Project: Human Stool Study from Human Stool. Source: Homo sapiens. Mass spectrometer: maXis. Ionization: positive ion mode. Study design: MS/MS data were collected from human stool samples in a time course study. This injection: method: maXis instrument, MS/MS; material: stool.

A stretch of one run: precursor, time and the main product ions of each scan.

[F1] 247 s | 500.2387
(110.071 100)
(120.081 64)
(156.077 77)
(159.090 51)
(166.064 33)
(180.102 47)
(225.096 36)
(235.117 37)
(243.111 42)
(257.140 31)

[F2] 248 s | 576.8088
(110.071 77)
(120.081 52)
(141.103 55)
(169.097 75)
(180.103 37)
(227.113 100)
(249.118 32)
(298.141 52)
(494.277 38)
(520.765 28)

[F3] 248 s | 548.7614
(110.071 50)
(146.115 62)
(181.108 29)
(192.079 38)
(209.104 100)
(212.101 32)
(238.117 31)
(308.171 44)
(330.127 22)
(538.230 54)

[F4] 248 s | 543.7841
(120.081 69)
(129.103 100)
(136.039 32)
(156.075 46)
(165.055 45)
(185.163 56)
(224.091 39)
(299.214 36)
(371.206 89)
(461.299 37)

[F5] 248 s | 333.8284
(103.055 23)
(110.071 57)
(120.080 100)
(126.087 19)
(156.075 34)
(160.078 21)
(162.099 19)
(166.090 22)
(205.117 19)
(332.128 19)

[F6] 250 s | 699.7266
(129.102 11)
(143.119 22)
(171.112 19)
(187.070 10)
(216.098 9)
(286.139 24)
(287.134 18)
(471.261 11)
(586.278 9)
(697.363 100)

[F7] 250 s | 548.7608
(110.070 49)
(120.081 100)
(129.103 80)
(173.128 50)
(180.100 47)
(181.098 38)
(186.124 52)
(237.122 59)
(239.116 45)
(329.153 39)

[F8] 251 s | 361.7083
(120.081 45)
(128.106 10)
(129.102 100)
(173.128 66)
(184.107 16)
(209.091 26)
(226.117 28)
(244.129 20)
(258.158 9)
(304.165 8)

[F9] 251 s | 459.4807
(110.071 100)
(120.080 38)
(130.085 16)
(136.075 82)
(147.112 15)
(166.061 22)
(192.101 18)
(207.123 16)
(235.118 35)
(237.122 40)

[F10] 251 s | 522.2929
(110.071 71)
(120.080 91)
(129.102 81)
(136.077 100)
(164.071 65)
(173.123 65)
(175.069 59)
(182.076 72)
(316.142 47)
(520.218 51)

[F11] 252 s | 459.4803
(110.072 100)
(120.081 44)
(129.103 17)
(136.076 67)
(166.062 16)
(207.122 15)
(235.116 27)
(237.123 30)
(257.140 14)
(299.103 16)

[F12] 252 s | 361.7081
(120.081 43)
(128.106 18)
(129.102 100)
(162.054 15)
(173.128 76)
(184.108 13)
(209.092 20)
(226.118 28)
(244.130 23)
(258.157 11)

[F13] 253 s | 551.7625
(110.072 34)
(120.081 100)
(121.084 21)
(181.108 10)
(207.111 12)
(209.103 15)
(223.155 13)
(251.148 11)
(260.086 8)
(384.187 13)

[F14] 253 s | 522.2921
(110.071 31)
(120.081 100)
(121.083 17)
(129.102 47)
(136.074 14)
(164.070 14)
(182.082 15)
(191.116 32)
(203.067 14)
(260.090 26)

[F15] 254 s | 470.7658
(120.082 100)
(121.084 16)
(129.103 18)
(171.114 21)
(181.096 17)
(233.166 26)
(248.163 27)
(299.104 90)
(317.115 92)
(446.267 28)

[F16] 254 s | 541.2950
(110.073 36)
(120.082 35)
(141.103 61)
(169.098 89)
(178.135 26)
(189.125 19)
(223.156 100)
(251.152 100)
(286.179 79)
(298.142 53)

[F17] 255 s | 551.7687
(110.071 47)
(120.083 100)
(121.086 15)
(129.104 19)
(157.061 18)
(164.070 20)
(171.112 14)
(181.108 19)
(182.079 19)
(189.126 15)

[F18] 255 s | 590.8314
(110.073 66)
(143.120 76)
(171.115 61)
(209.106 46)
(216.102 43)
(255.149 100)
(258.113 42)
(286.145 97)
(287.140 48)
(326.186 42)

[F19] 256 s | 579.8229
(110.074 52)
(120.084 38)
(129.105 46)
(130.067 27)
(141.105 100)
(159.095 55)
(183.114 40)
(186.127 56)
(229.121 27)
(272.179 65)

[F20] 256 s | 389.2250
(120.084 10)
(132.082 11)
(146.062 23)
(157.137 31)
(159.095 21)
(188.074 100)
(189.076 15)
(194.107 10)
(205.100 10)
(205.130 13)

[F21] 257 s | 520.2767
(110.074 81)
(120.083 100)
(129.105 44)
(143.119 24)
(157.063 77)
(175.073 32)
(181.110 24)
(203.068 34)
(209.105 33)
(251.155 24)

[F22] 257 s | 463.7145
(110.072 58)
(120.083 38)
(136.077 73)
(166.063 27)
(192.104 29)
(207.126 24)
(235.122 55)
(237.126 100)
(285.138 21)
(418.179 31)

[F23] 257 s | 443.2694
(102.057 100)
(115.052 74)
(129.103 45)
(157.135 77)
(159.093 75)
(180.102 63)
(186.127 49)
(187.073 50)
(197.106 66)
(244.096 62)

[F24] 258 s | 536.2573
(110.073 80)
(120.082 34)
(130.052 19)
(136.078 64)
(147.078 23)
(166.063 16)
(192.104 19)
(235.122 41)
(237.127 100)
(238.129 17)

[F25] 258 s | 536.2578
(110.073 83)
(120.083 33)
(130.052 19)
(136.078 66)
(147.078 18)
(166.062 18)
(192.104 20)
(235.122 36)
(237.127 100)
(257.143 14)

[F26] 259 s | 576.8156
(120.082 24)
(141.103 35)
(169.098 55)
(181.111 15)
(189.125 12)
(192.079 20)
(209.106 100)
(286.180 50)
(298.143 25)
(322.192 52)

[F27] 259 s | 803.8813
(110.073 44)
(120.081 34)
(147.077 31)
(235.121 35)
(237.126 100)
(238.129 25)
(265.121 71)
(598.293 27)
(598.790 31)
(803.883 34)

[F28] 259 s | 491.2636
(110.073 61)
(120.082 100)
(129.104 19)
(181.109 19)
(186.129 18)
(192.077 16)
(209.104 42)
(223.156 16)
(230.080 15)
(322.186 16)

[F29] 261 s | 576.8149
(110.072 30)
(120.080 35)
(141.103 30)
(169.099 56)
(180.101 38)
(209.106 100)
(276.119 30)
(286.180 58)
(298.142 33)
(322.191 69)

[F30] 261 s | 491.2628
(110.073 100)
(119.050 26)
(120.082 77)
(136.076 38)
(186.128 28)
(192.101 27)
(207.127 25)
(212.121 21)
(235.119 59)
(237.125 50)

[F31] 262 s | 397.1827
(117.071 6)
(118.067 18)
(131.074 5)
(144.082 7)
(164.072 18)
(190.089 85)
(191.091 10)
(351.176 100)
(352.177 16)
(397.180 5)

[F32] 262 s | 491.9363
(110.072 100)
(120.082 38)
(136.077 72)
(192.104 18)
(195.089 17)
(207.124 16)
(209.106 18)
(235.120 40)
(237.123 54)
(257.141 22)

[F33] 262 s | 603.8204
(110.071 100)
(120.082 32)
(181.111 26)
(209.104 79)
(212.103 55)
(235.117 28)
(237.125 35)
(308.174 25)
(419.158 36)
(538.231 41)

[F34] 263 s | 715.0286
(110.072 34)
(181.108 49)
(192.075 28)
(209.104 100)
(212.104 47)
(308.174 27)
(351.173 29)
(397.178 75)
(538.231 35)
(669.273 72)

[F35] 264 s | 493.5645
(110.071 100)
(120.081 45)
(129.103 22)
(136.076 54)
(162.101 21)
(166.061 22)
(209.104 42)
(235.119 52)
(237.123 76)
(257.142 22)

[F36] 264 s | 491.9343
(110.072 100)
(120.080 66)
(136.077 64)
(166.061 27)
(180.101 28)
(192.104 28)
(235.118 31)
(236.126 27)
(237.124 55)
(269.161 33)

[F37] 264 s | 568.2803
(110.072 66)
(172.073 81)
(199.182 99)
(226.118 62)
(231.043 100)
(271.141 87)
(298.057 68)
(300.045 51)
(397.121 50)
(474.363 54)

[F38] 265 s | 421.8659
(110.072 100)
(120.081 46)
(136.075 83)
(156.076 64)
(166.061 18)
(174.090 15)
(235.117 27)
(237.122 34)
(243.109 20)
(257.141 16)

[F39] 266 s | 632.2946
(110.072 53)
(120.081 44)
(136.077 26)
(156.078 59)
(166.061 25)
(180.102 20)
(207.123 18)
(235.117 35)
(237.123 100)
(238.126 21)

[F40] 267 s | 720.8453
(209.103 61)
(212.102 72)
(219.133 56)
(251.121 60)
(279.118 37)
(283.140 33)
(440.688 41)
(476.209 60)
(538.225 47)
(669.266 100)

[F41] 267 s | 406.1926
(110.071 92)
(120.081 100)
(136.075 96)
(192.102 28)
(206.099 52)
(207.123 26)
(235.119 39)
(237.123 65)
(251.121 65)
(303.144 49)

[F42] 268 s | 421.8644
(110.071 100)
(120.080 43)
(136.075 68)
(156.077 87)
(192.101 23)
(235.115 44)
(237.124 57)
(243.111 22)
(257.137 26)
(420.250 21)

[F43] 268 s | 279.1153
(93.069 4)
(103.054 27)
(107.049 11)
(120.080 100)
(121.083 6)
(132.076 4)
(145.064 7)
(161.059 13)
(162.065 3)
(187.080 6)

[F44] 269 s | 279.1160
(103.055 24)
(107.049 32)
(115.051 10)
(120.080 100)
(121.085 22)
(145.065 19)
(161.059 24)
(187.072 11)
(239.105 10)
(263.102 17)

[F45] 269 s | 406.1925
(110.071 32)
(120.080 100)
(130.065 26)
(132.080 40)
(136.075 36)
(158.096 24)
(206.101 60)
(237.122 39)
(251.122 70)
(303.140 26)

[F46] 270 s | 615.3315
(129.102 27)
(157.132 64)
(159.092 100)
(180.101 22)
(184.108 16)
(212.103 15)
(229.118 28)
(245.077 17)
(372.202 20)
(613.325 17)

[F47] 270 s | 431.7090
(110.071 94)
(120.082 71)
(159.084 43)
(166.056 42)
(171.075 68)
(212.105 91)
(219.077 48)
(283.140 100)
(304.136 69)
(400.171 47)

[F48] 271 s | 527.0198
(110.071 100)
(120.080 38)
(129.102 39)
(162.086 52)
(180.101 46)
(185.056 33)
(207.112 59)
(212.100 55)
(235.117 32)
(283.139 33)

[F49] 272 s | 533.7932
(120.080 23)
(129.102 26)
(159.112 39)
(173.127 100)
(174.129 13)
(201.124 22)
(205.116 15)
(226.119 16)
(233.163 15)
(244.128 37)

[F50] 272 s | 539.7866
(129.102 50)
(156.071 28)
(180.100 100)
(209.104 41)
(283.137 31)
(310.154 29)
(398.194 36)
(408.232 31)
(418.139 43)
(537.254 28)

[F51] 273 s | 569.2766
(110.071 42)
(120.081 100)
(121.083 11)
(129.102 12)
(136.076 23)
(192.102 11)
(207.115 19)
(235.117 23)
(237.124 76)
(265.118 15)

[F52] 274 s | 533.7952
(110.071 28)
(120.081 22)
(129.102 52)
(159.111 22)
(173.128 100)
(180.100 32)
(201.124 30)
(226.118 29)
(244.131 33)
(514.260 22)

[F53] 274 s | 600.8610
(110.072 22)
(120.081 33)
(129.101 100)
(180.103 27)
(233.160 16)
(256.171 18)
(371.202 79)
(373.283 15)
(468.263 23)
(539.330 17)

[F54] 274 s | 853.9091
(110.076 31)
(120.081 83)
(129.103 70)
(180.104 30)
(221.130 33)
(237.122 100)
(238.122 29)
(265.119 49)
(480.224 27)
(563.279 27)

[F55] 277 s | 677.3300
(131.081 30)
(132.102 36)
(159.077 41)
(203.139 42)
(209.102 100)
(212.102 63)
(476.203 32)
(538.226 59)
(669.267 84)
(670.266 31)

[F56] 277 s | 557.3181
(102.055 14)
(183.113 50)
(187.070 13)
(197.103 14)
(201.123 100)
(202.126 13)
(211.107 24)
(244.093 34)
(268.128 13)
(458.308 32)

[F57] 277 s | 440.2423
(120.081 75)
(157.133 66)
(180.102 44)
(251.113 57)
(269.125 42)
(285.085 33)
(303.095 49)
(406.176 67)
(407.165 36)
(424.187 100)

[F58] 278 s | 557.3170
(102.055 21)
(183.112 69)
(197.101 19)
(201.122 100)
(211.107 26)
(244.093 33)
(268.129 21)
(310.185 25)
(315.128 25)
(458.307 45)

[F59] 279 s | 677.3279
(131.081 50)
(132.102 47)
(159.074 44)
(209.102 100)
(212.102 62)
(305.184 50)
(440.688 46)
(476.209 54)
(538.220 65)
(669.271 75)

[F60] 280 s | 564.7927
(110.072 56)
(166.061 18)
(181.108 28)
(192.077 22)
(209.104 100)
(212.103 26)
(238.121 24)
(266.162 17)
(308.173 18)
(538.229 38)
